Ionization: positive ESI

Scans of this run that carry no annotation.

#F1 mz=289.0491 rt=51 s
56.9653 56
84.9598 40
90.9767 52
174.0229 45
192.0334 113
215.0495 75
217.0650 209
233.0599 39
235.0755 96
237.9087 29
243.0444 66
261.0545 999
262.0588 46
279.0648 347

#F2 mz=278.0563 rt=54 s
98.9848 30
124.0872 53
134.0325 999
135.0444 34
156.0114 62
204.0444 150
208.9900 121
213.9227 70
247.7229 32
261.0537 38
278.0566 766

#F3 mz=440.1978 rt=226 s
145.0290 29
177.0547 164
191.0489 130
192.0565 400
265.1535 53
268.1671 45
337.1341 102
353.1297 999
354.1335 94
366.1615 202
380.1772 41
381.1846 43
396.2079 35
440.1973 151

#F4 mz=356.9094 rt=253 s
90.9766 999
158.9637 27
214.1225 60
220.9347 608
288.9215 193

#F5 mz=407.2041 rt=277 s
87.0551 9
90.0550 46
90.9767 107
132.0768 439
135.0025 37
193.1220 13
214.0824 9
220.9341 48
221.1178 147
314.1582 9
351.1430 14
352.1841 16
407.2041 999

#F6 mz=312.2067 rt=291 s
84.9597 109
90.9762 15
107.9668 12
174.9004 21
192.9108 151
210.9213 68
220.9063 119
230.8899 18
238.9163 59
248.9005 329
266.9111 244
271.9149 22
288.9270 54
312.2064 999

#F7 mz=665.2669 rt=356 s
50.0436 51
184.0733 116
229.8447 83
286.9901 844
457.2843 80
485.2041 999
486.2140 90
652.7566 74

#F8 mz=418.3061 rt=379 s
90.0549 247
114.0662 32
132.0767 999
133.0806 21
418.3062 208

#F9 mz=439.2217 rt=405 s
176.9925 270
439.2221 999

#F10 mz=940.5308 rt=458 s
50.0080 31
57.0704 37
71.0732 44
86.0965 582
103.0410 42
146.9816 999
284.2366 50
354.6620 41
621.4871 218

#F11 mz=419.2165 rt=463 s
86.0966 41
251.0455 21
347.1962 999
348.1990 110
359.1663 25
419.2168 918

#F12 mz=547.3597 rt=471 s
86.0963 37
104.1071 175
141.1579 41
411.1818 39
547.3593 999

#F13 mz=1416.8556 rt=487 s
55.0546 38
86.0965 519
115.8643 43
133.0525 43
146.9819 999
180.7845 49
184.0730 263
239.0187 47
243.1856 48
253.1849 51
551.6124 48
960.6780 64
1084.8363 60

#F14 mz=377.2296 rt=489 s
54.8100 36
57.0704 999
59.3363 35
63.3278 34
73.1770 39
87.7441 38
100.0757 101
112.6451 38
122.5827 40
152.4989 44
156.1385 935

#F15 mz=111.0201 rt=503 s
87.0041 237
88.0043 999
89.0019 181
96.0094 27
97.0095 864
98.0072 152
106.0146 57
